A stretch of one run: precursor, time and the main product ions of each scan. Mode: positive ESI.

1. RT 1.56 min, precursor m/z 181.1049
<productMz>132.081 173.094 143.073 170.063 144.083 159.969 130.067 175.121 113.964 159.094 152.088 135.071 116.067 171.066 117.057 113.071 86.095 109.947</productMz>
<int>1.000 0.924 0.789 0.770 0.706 0.604 0.555 0.483 0.324 0.317 0.306 0.291 0.287 0.287 0.264 0.219 0.215 0.215</int>

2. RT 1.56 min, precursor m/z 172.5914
<productMz>144.083 170.062 143.075 84.959 167.014 171.066 168.099 114.090 133.094 132.955 137.057 156.131 86.095 87.075 100.040 102.967 130.068 131.116</productMz>
<int>1.000 0.646 0.635 0.307 0.228 0.212 0.180 0.159 0.159 0.153 0.153 0.138 0.127 0.127 0.127 0.127 0.127 0.127</int>

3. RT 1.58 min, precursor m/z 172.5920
<productMz>170.061 143.071 144.079 131.118 114.094 167.010 144.000 87.080 117.070 130.095 125.984 141.079 154.090 162.015 139.019 114.055 140.052 86.095</productMz>
<int>1.000 0.988 0.571 0.536 0.411 0.375 0.363 0.298 0.262 0.262 0.190 0.190 0.190 0.190 0.185 0.173 0.167 0.161</int>

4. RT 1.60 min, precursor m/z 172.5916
<productMz>143.074 170.061 144.083 115.054 131.118 117.056 154.059 84.079 146.060 155.062 97.993 123.114 87.080 167.041 130.069 78.049 160.064 112.089</productMz>
<int>1.000 0.942 0.530 0.346 0.216 0.196 0.138 0.133 0.133 0.127 0.112 0.109 0.107 0.104 0.095 0.092 0.089 0.081</int>

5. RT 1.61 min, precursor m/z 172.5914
<productMz>170.061 143.075 144.082 142.065 114.092 130.104 116.066 115.055 163.056 84.957 112.089 114.055 160.077 171.061 151.064 110.074 129.061 146.061</productMz>
<int>1.000 0.653 0.640 0.472 0.191 0.143 0.125 0.122 0.120 0.115 0.115 0.105 0.105 0.099 0.097 0.084 0.079 0.077</int>

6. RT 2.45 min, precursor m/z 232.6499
<productMz>86.095 120.081 147.112 177.104 129.102 204.136 121.089 214.091 130.088 168.139 152.002 231.073 172.112 162.115 205.097 226.159 156.051 211.148</productMz>
<int>1.000 0.621 0.477 0.416 0.324 0.222 0.172 0.144 0.136 0.122 0.114 0.114 0.105 0.094 0.091 0.091 0.089 0.089</int>

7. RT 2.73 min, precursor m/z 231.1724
<productMz>231.175 86.096 132.103 130.068 228.146 215.144 218.083 101.060 124.076 91.053 133.104 185.066 116.018 121.104 172.132 177.095 164.031 156.079</productMz>
<int>1.000 0.652 0.300 0.233 0.176 0.152 0.152 0.133 0.129 0.124 0.124 0.119 0.114 0.114 0.109 0.109 0.100 0.086</int>

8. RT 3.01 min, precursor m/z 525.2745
<productMz>136.077 284.163 120.081 187.111 129.103 86.094 116.072 410.206 219.151 523.268 279.134 285.166 523.212 522.250 201.125 411.208 229.156 158.100</productMz>
<int>1.000 0.960 0.504 0.460 0.388 0.353 0.335 0.301 0.278 0.278 0.248 0.222 0.206 0.187 0.179 0.176 0.166 0.140</int>

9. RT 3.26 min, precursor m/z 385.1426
<productMz>180.103 303.173 120.083 304.174 181.107 124.078 86.096 219.113 179.098 191.121 301.155 121.086 166.085 134.097 245.132 117.074 383.197 383.248</productMz>
<int>1.000 0.613 0.132 0.093 0.082 0.081 0.056 0.056 0.056 0.055 0.055 0.052 0.042 0.037 0.035 0.033 0.031 0.029</int>

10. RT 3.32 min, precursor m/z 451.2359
<productMz>120.081 451.233 86.096 136.077 147.113 165.101 276.135 130.067 173.129 449.237 134.097 449.161 233.172 448.222 231.112 279.173 385.875 443.228</productMz>
<int>1.000 0.690 0.282 0.182 0.182 0.175 0.152 0.146 0.146 0.125 0.122 0.122 0.117 0.114 0.099 0.097 0.097 0.093</int>

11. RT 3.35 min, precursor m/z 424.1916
<productMz>180.103 303.172 304.174 124.075 301.157 381.226 181.107 196.134 424.190 422.174 138.092 120.080 196.060 116.072 136.075 310.176 345.204 121.084</productMz>
<int>1.000 0.908 0.142 0.123 0.080 0.062 0.061 0.050 0.048 0.046 0.034 0.032 0.030 0.028 0.025 0.025 0.023 0.023</int>

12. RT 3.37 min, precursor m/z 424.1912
<productMz>303.172 180.104 304.174 301.158 120.081 181.107 124.076 424.195 196.133 381.226 86.094 422.249 138.092 210.074 213.159 136.077 294.152 162.092</productMz>
<int>1.000 0.806 0.133 0.070 0.068 0.052 0.049 0.041 0.029 0.028 0.028 0.025 0.023 0.020 0.019 0.019 0.017 0.016</int>

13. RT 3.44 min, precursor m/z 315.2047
<productMz>255.175 237.163 194.157 315.205 168.140 186.152 212.166 256.174 299.202 238.162 229.158 194.116 107.085 267.180 187.150 211.141 220.134 159.115</productMz>
<int>1.000 0.937 0.449 0.365 0.362 0.289 0.264 0.248 0.225 0.156 0.145 0.094 0.083 0.082 0.078 0.078 0.076 0.073</int>

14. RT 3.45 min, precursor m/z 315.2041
<productMz>255.171 237.161 315.203 168.141 186.150 194.155 238.164 229.153 256.174 299.200 169.143 86.097 313.155 253.194 212.168 116.069 300.204 160.128</productMz>
<int>1.000 0.842 0.487 0.332 0.187 0.181 0.128 0.112 0.104 0.083 0.073 0.065 0.065 0.059 0.056 0.053 0.050 0.048</int>

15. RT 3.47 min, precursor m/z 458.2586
<productMz>159.093 86.096 229.156 180.105 263.136 187.108 120.083 351.216 201.126 458.261 215.141 456.181 284.154 455.315 118.089 301.160 229.119 251.132</productMz>
<int>1.000 0.926 0.781 0.608 0.505 0.492 0.457 0.444 0.360 0.357 0.338 0.331 0.312 0.293 0.248 0.248 0.238 0.203</int>

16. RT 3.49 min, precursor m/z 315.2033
<productMz>255.172 313.184 237.163 168.140 194.154 116.072 229.155 225.165 86.094 238.165 255.145 256.171 187.109 221.119 299.208 149.133 313.313 132.109</productMz>
<int>1.000 0.799 0.693 0.318 0.236 0.216 0.203 0.199 0.138 0.134 0.130 0.125 0.108 0.104 0.102 0.100 0.095 0.093</int>

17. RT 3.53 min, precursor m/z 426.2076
<productMz>180.104 305.185 389.269 371.262 353.250 120.082 181.106 211.151 424.190 207.114 235.111 306.194 426.208 215.143 147.113 354.251 424.232 424.138</productMz>
<int>1.000 0.418 0.282 0.228 0.194 0.165 0.137 0.125 0.120 0.096 0.092 0.084 0.084 0.070 0.068 0.066 0.065 0.062</int>

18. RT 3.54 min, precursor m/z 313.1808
<productMz>313.183 267.169 311.291 181.982 219.121 249.163 268.172 255.177 120.079 252.150 234.145 95.087 265.253 116.078 135.115 212.162 109.101 121.097</productMz>
<int>1.000 0.181 0.153 0.131 0.129 0.127 0.123 0.122 0.116 0.114 0.110 0.108 0.105 0.103 0.099 0.095 0.093 0.088</int>

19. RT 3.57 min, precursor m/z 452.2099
<productMz>267.176 434.204 313.180 229.158 211.115 268.172 122.028 223.150 155.090 249.165 207.117 450.223 449.334 147.082 435.205 187.109 314.188 120.083</productMz>
<int>1.000 0.699 0.648 0.310 0.274 0.267 0.250 0.149 0.136 0.130 0.125 0.120 0.113 0.110 0.110 0.109 0.105 0.100</int>

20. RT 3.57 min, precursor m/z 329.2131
<productMz>329.214 151.076 145.103 311.293 157.100 123.118 161.136 255.175 84.078 312.207 166.125 209.138 175.118 219.123 81.071 236.077 320.695 120.079</productMz>
<int>1.000 0.198 0.158 0.156 0.154 0.140 0.140 0.127 0.125 0.125 0.111 0.111 0.102 0.102 0.098 0.096 0.096 0.091</int>

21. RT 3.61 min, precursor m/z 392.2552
<productMz>261.161 120.083 233.166 86.097 213.128 233.126 146.102 199.185 133.103 75.889 309.213 344.868 171.114 144.099 206.139 207.107 228.150 262.160</productMz>
<int>1.000 0.674 0.586 0.528 0.290 0.240 0.206 0.202 0.137 0.114 0.114 0.114 0.107 0.103 0.103 0.103 0.103 0.103</int>

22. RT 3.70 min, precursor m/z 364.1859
<productMz>336.200 337.198 157.101 116.068 193.133 348.213 208.138 131.074 307.204 362.204 120.081 107.090 245.159 86.094 303.195 123.115 288.106 221.150</productMz>
<int>1.000 0.424 0.369 0.348 0.338 0.318 0.278 0.273 0.273 0.268 0.263 0.252 0.252 0.247 0.242 0.237 0.237 0.232</int>

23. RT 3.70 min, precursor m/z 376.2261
<productMz>376.230 229.156 215.126 245.132 120.082 183.150 374.209 230.160 86.095 246.132 208.139 217.134 243.118 153.092 277.219 331.250 330.237 270.119</productMz>
<int>1.000 0.984 0.407 0.397 0.325 0.320 0.309 0.283 0.259 0.257 0.225 0.222 0.193 0.185 0.145 0.145 0.140 0.130</int>

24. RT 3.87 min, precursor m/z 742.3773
<productMz>742.382 740.415 319.167 536.232 738.876 739.352 211.111 302.157 147.114 315.168 141.101 463.267 462.272 349.136 144.921 233.166 498.285 286.128</productMz>
<int>1.000 0.223 0.203 0.149 0.147 0.147 0.143 0.136 0.134 0.126 0.115 0.112 0.110 0.108 0.104 0.104 0.100 0.095</int>

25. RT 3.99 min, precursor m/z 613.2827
<productMz>462.274 498.285 520.269 187.109 463.272 480.279 159.117 337.253 609.989 129.101 610.331 613.275 499.292 126.021 319.243 516.189 502.260 609.645</productMz>
<int>1.000 0.570 0.376 0.359 0.346 0.335 0.310 0.231 0.214 0.207 0.207 0.186 0.179 0.169 0.169 0.165 0.162 0.154</int>

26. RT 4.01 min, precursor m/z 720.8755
<productMz>720.874 201.125 343.163 718.371 462.263 86.096 480.271 665.415 283.163 565.312 348.197 537.205 481.288 604.827 227.175 230.145 658.326 398.206</productMz>
<int>1.000 0.457 0.443 0.367 0.312 0.294 0.235 0.221 0.197 0.197 0.183 0.183 0.180 0.180 0.177 0.170 0.170 0.163</int>

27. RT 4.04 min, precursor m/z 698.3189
<productMz>450.170 698.322 696.314 451.175 480.280 574.251 283.143 695.377 573.244 325.155 452.177 575.265 271.149 299.178 572.224 299.138 453.172 182.098</productMz>
<int>1.000 0.885 0.415 0.255 0.148 0.139 0.103 0.094 0.081 0.071 0.068 0.067 0.047 0.045 0.045 0.043 0.042 0.041</int>

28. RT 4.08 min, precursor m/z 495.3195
<productMz>213.125 480.278 184.076 126.022 462.269 214.128 481.279 337.249 185.137 312.188 213.163 463.267 355.263 159.119 208.066 319.251 169.102 184.131</productMz>
<int>1.000 0.583 0.313 0.297 0.228 0.177 0.150 0.098 0.079 0.076 0.066 0.064 0.063 0.062 0.061 0.051 0.049 0.048</int>

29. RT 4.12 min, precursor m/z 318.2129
<productMz>318.214 163.149 301.191 316.198 297.187 203.143 239.172 299.195 241.171 299.175 199.993 86.061 221.155 307.146 220.138 271.199 243.185 153.090</productMz>
<int>1.000 0.744 0.648 0.568 0.457 0.337 0.296 0.296 0.261 0.261 0.246 0.226 0.226 0.226 0.221 0.216 0.211 0.206</int>

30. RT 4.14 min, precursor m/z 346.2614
<productMz>346.262 214.091 117.037 186.096 197.136 177.095 201.097 301.119 147.121 272.214 270.126 329.214 159.116 311.228 211.137 327.241 257.133 241.093</productMz>
<int>1.000 0.609 0.502 0.206 0.198 0.179 0.169 0.169 0.159 0.137 0.131 0.131 0.115 0.107 0.103 0.103 0.101 0.097</int>

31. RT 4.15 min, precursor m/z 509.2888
<productMz>509.290 384.276 126.023 259.191 507.275 303.171 144.102 385.281 213.126 353.253 86.096 162.115 180.104 330.173 335.235 496.269 478.266 85.027</productMz>
<int>1.000 0.146 0.083 0.058 0.055 0.050 0.048 0.047 0.042 0.041 0.040 0.038 0.032 0.032 0.032 0.029 0.028 0.026</int>

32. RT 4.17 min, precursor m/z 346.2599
<productMz>346.260 117.036 214.094 329.216 229.149 331.194 120.079 213.168 301.126 311.207 311.302 81.067 293.216 163.114 327.175 229.096 324.124 303.200</productMz>
<int>1.000 0.814 0.613 0.532 0.357 0.309 0.275 0.253 0.216 0.208 0.197 0.190 0.178 0.175 0.160 0.156 0.156 0.152</int>

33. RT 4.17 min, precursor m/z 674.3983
<productMz>674.401 187.147 215.142 86.096 157.133 319.222 286.175 335.196 313.121 367.170 183.154 187.126 671.412 554.261 670.402 246.183 217.080 300.161</productMz>
<int>1.000 0.924 0.690 0.234 0.200 0.168 0.166 0.166 0.161 0.156 0.141 0.134 0.134 0.132 0.129 0.127 0.124 0.122</int>

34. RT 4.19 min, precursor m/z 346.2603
<productMz>346.265 117.039 214.092 329.209 330.225 303.172 301.122 121.107 149.096 311.201 283.108 125.097 344.193 197.138 333.134 257.182 243.183 189.129</productMz>
<int>1.000 0.658 0.594 0.321 0.316 0.286 0.282 0.273 0.252 0.248 0.231 0.226 0.226 0.209 0.209 0.201 0.197 0.192</int>

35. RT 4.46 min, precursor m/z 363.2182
<productMz>363.219 345.211 237.133 161.097 272.209 344.191 331.194 287.166 317.180 81.068 293.041 343.189 159.120 231.142 361.194 145.108 299.162 255.138</productMz>
<int>1.000 0.299 0.265 0.258 0.239 0.228 0.198 0.183 0.179 0.168 0.168 0.168 0.164 0.164 0.157 0.153 0.153 0.149</int>

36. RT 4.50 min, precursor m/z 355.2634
<productMz>353.254 277.190 295.206 215.176 335.249 169.099 263.169 213.167 335.218 197.131 214.164 199.093 353.197 224.129 121.100 207.139 143.088 189.128</productMz>
<int>1.000 0.445 0.445 0.399 0.385 0.379 0.373 0.366 0.366 0.353 0.346 0.314 0.314 0.301 0.294 0.294 0.287 0.287</int>

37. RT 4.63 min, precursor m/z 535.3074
<productMz>535.305 462.267 410.293 128.071 148.061 337.252 502.263 126.022 498.294 249.188 480.279 516.299 518.315 533.324 144.104 411.292 250.189 502.312</productMz>
<int>1.000 0.165 0.159 0.107 0.083 0.078 0.077 0.074 0.073 0.061 0.060 0.055 0.053 0.052 0.050 0.047 0.046 0.044</int>

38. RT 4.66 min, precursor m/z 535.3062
<productMz>535.306 128.071 410.292 126.022 462.266 337.253 144.101 411.290 498.294 519.311 147.117 142.938 119.085 502.321 502.263 335.245 517.309 518.310</productMz>
<int>1.000 0.236 0.165 0.121 0.107 0.096 0.090 0.059 0.056 0.055 0.053 0.053 0.052 0.052 0.052 0.049 0.048 0.048</int>

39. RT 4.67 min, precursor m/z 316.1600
<productMz>256.138 211.118 269.180 299.173 314.225 294.681 161.098 146.032 194.158 298.169 303.194 299.141 152.142 211.150 149.103 215.119 227.112 289.159</productMz>
<int>1.000 0.670 0.496 0.452 0.435 0.426 0.417 0.400 0.400 0.383 0.383 0.357 0.330 0.322 0.313 0.313 0.296 0.296</int>

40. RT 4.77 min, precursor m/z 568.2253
<productMz>545.210 527.200 411.222 447.242 429.230 546.215 393.215 528.202 509.188 355.266 412.221 373.275 430.236 491.177 394.215 391.285 465.250 529.197</productMz>
<int>1.000 0.602 0.507 0.407 0.304 0.184 0.182 0.174 0.155 0.133 0.131 0.130 0.098 0.081 0.067 0.054 0.052 0.050</int>

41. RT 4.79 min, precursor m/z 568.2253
<productMz>545.209 527.201 411.221 447.242 546.216 429.234 528.202 393.213 355.263 391.285 566.377 465.254 373.276 412.224 448.253 547.214 491.180 509.176</productMz>
<int>1.000 0.578 0.437 0.335 0.302 0.295 0.232 0.226 0.149 0.144 0.123 0.115 0.107 0.077 0.077 0.072 0.069 0.067</int>

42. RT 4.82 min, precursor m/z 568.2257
<productMz>545.210 527.200 411.223 429.234 447.244 393.211 546.211 528.203 465.249 509.192 373.272 355.263 412.221 430.234 566.380 495.324 391.288 547.217</productMz>
<int>1.000 0.599 0.429 0.354 0.238 0.228 0.226 0.190 0.107 0.100 0.098 0.083 0.078 0.078 0.078 0.071 0.070 0.068</int>

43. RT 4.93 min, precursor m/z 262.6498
<productMz>224.127 233.135 251.143 215.122 206.107 221.073 213.173 135.119 146.107 242.134 170.080 250.141 132.097 203.059 211.061 253.843 254.151 194.099</productMz>
<int>1.000 0.695 0.586 0.495 0.338 0.338 0.267 0.262 0.262 0.252 0.248 0.233 0.229 0.214 0.214 0.209 0.209 0.195</int>

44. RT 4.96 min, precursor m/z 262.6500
<productMz>233.133 224.128 215.118 251.138 170.077 119.091 254.144 177.089 95.089 145.099 181.055 261.132 189.094 154.822 164.083 183.066 197.114 107.089</productMz>
<int>1.000 0.547 0.434 0.406 0.392 0.325 0.325 0.321 0.250 0.231 0.217 0.217 0.198 0.189 0.179 0.170 0.165 0.160</int>

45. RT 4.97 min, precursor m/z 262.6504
<productMz>233.136 224.130 242.138 251.143 107.083 215.124 261.132 223.117 241.132 177.088 242.280 240.121 253.879 161.037 239.180 161.130 176.084 254.144</productMz>
<int>1.000 0.466 0.373 0.364 0.348 0.324 0.243 0.227 0.215 0.190 0.174 0.158 0.154 0.150 0.146 0.138 0.138 0.134</int>

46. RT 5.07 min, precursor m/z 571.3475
<productMz>355.264 373.273 182.083 471.309 536.335 356.266 136.077 374.275 391.290 183.089 337.253 165.055 145.104 472.319 357.276 545.220 554.367 199.149</productMz>
<int>1.000 0.782 0.444 0.307 0.299 0.278 0.273 0.269 0.150 0.146 0.145 0.141 0.138 0.137 0.118 0.115 0.100 0.092</int>

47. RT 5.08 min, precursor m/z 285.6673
<productMz>260.147 224.128 251.143 272.161 233.132 242.140 215.120 283.161 243.145 206.116 257.110 261.153 263.151 271.121 253.139 254.154 175.029 139.009</productMz>
<int>1.000 0.826 0.766 0.679 0.592 0.456 0.415 0.230 0.184 0.149 0.136 0.128 0.110 0.106 0.098 0.098 0.089 0.087</int>

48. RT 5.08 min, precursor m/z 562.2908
<productMz>464.325 428.302 482.338 446.314 560.332 560.290 559.309 465.321 355.263 560.394 157.103 484.251 159.120 86.095 523.331 429.308 359.233 126.023</productMz>
<int>1.000 0.791 0.578 0.565 0.565 0.430 0.413 0.300 0.291 0.269 0.261 0.261 0.256 0.252 0.248 0.243 0.239 0.235</int>

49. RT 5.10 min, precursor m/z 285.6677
<productMz>224.128 272.159 260.147 251.143 215.120 233.132 242.136 263.148 245.145 206.121 269.110 271.132 119.085 226.128 159.117 197.110 178.100 188.103</productMz>
<int>1.000 0.862 0.821 0.819 0.653 0.511 0.388 0.281 0.209 0.189 0.185 0.177 0.173 0.173 0.172 0.160 0.146 0.131</int>

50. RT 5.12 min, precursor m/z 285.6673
<productMz>224.128 260.148 251.145 272.159 215.120 263.155 233.133 242.133 269.108 283.167 206.115 274.149 178.098 200.115 174.087 196.120 133.103 105.070</productMz>
<int>1.000 0.632 0.461 0.451 0.340 0.261 0.260 0.246 0.172 0.104 0.099 0.088 0.084 0.080 0.078 0.078 0.077 0.073</int>

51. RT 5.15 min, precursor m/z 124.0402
<productMz>124.039 90.018</productMz>
<int>1.000 0.054</int>

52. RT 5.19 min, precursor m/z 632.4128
<productMz>632.420 355.263 465.251 447.241 373.273 429.233 356.273 448.247 207.139 483.268 466.255 374.282 614.414 213.167 430.245 319.247 399.225 291.175</productMz>
<int>1.000 0.865 0.852 0.727 0.432 0.369 0.338 0.281 0.275 0.271 0.270 0.215 0.215 0.195 0.180 0.166 0.166 0.150</int>

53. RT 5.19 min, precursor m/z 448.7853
<productMz>447.243 355.266 429.231 437.272 419.266 373.280 391.281 414.305 430.237 431.315 245.157 159.117 419.762 410.265 353.250 396.336 274.220 161.136</productMz>
<int>1.000 0.934 0.645 0.497 0.380 0.374 0.298 0.268 0.256 0.247 0.202 0.196 0.196 0.190 0.184 0.184 0.181 0.178</int>

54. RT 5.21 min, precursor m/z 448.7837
<productMz>355.265 373.279 447.244 429.227 389.271 445.227 428.274 437.272 436.272 353.245 411.225 418.253 133.105 413.306 337.256 410.261 374.277 430.237</productMz>
<int>1.000 0.869 0.798 0.565 0.505 0.481 0.465 0.455 0.407 0.387 0.364 0.364 0.354 0.347 0.330 0.323 0.320 0.303</int>

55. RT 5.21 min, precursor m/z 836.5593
<productMz>431.277 355.265 373.275 429.260 353.249 836.556 632.415 371.261 632.917 447.245 432.281 465.256 389.269 374.275 424.306 356.269 425.302 426.318</productMz>
<int>1.000 0.834 0.629 0.540 0.502 0.471 0.358 0.326 0.325 0.300 0.278 0.267 0.261 0.261 0.225 0.223 0.199 0.166</int>

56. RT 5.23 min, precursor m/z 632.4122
<productMz>355.266 373.276 445.225 481.243 632.416 465.255 463.239 630.395 353.250 630.899 447.242 356.269 427.216 374.278 448.249 337.253 622.397 428.216</productMz>
<int>1.000 0.963 0.717 0.505 0.484 0.474 0.408 0.276 0.268 0.240 0.234 0.233 0.225 0.197 0.197 0.186 0.166 0.159</int>

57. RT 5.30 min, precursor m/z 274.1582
<productMz>215.124 272.162 224.125 233.130 254.145 255.207 185.089 269.109 262.142 255.161 131.039 111.087 190.109 263.154 167.984 250.129 262.869 143.057</productMz>
<int>1.000 0.615 0.598 0.513 0.410 0.393 0.385 0.385 0.367 0.316 0.299 0.291 0.291 0.291 0.282 0.273 0.265 0.256</int>

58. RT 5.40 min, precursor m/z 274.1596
<productMz>272.158 224.130 263.156 242.142 215.120 233.133 81.069 260.150 274.157 267.194 154.074 255.139 113.097 254.150 221.122 257.317 264.900 251.143</productMz>
<int>1.000 0.731 0.709 0.634 0.538 0.441 0.323 0.269 0.258 0.247 0.242 0.237 0.204 0.194 0.183 0.177 0.177 0.172</int>

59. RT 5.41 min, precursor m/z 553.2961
<productMz>553.292 121.102 331.194 85.028 144.105 201.164 148.097 161.136 119.085 130.092 551.318 121.066 511.234 550.345 183.067 502.307 527.233 173.132</productMz>
<int>1.000 0.090 0.087 0.085 0.071 0.051 0.049 0.048 0.046 0.046 0.044 0.040 0.039 0.039 0.038 0.038 0.037 0.037</int>

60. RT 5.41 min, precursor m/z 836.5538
<productMz>431.278 632.414 632.916 432.282 633.418 355.263 447.244 426.324 836.555 373.275 429.239 391.281 371.258 389.274 633.918 374.278 634.414 433.284</productMz>
<int>1.000 0.483 0.315 0.211 0.150 0.091 0.086 0.083 0.070 0.063 0.049 0.035 0.034 0.030 0.028 0.021 0.020 0.020</int>

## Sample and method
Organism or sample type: Mus musculus
Instrument: maXis
Preparation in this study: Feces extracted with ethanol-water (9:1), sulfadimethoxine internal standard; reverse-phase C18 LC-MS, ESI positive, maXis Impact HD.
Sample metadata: treatment: high-fat diet; extract: ethanol-water (9:1); material: feces; health: NASH, obese, no b or t cells; method: reverse phase C18, ESI positive, maXis Impact HD; antibiotics: none; strain: C57Bl/6; time: 6 months
Study: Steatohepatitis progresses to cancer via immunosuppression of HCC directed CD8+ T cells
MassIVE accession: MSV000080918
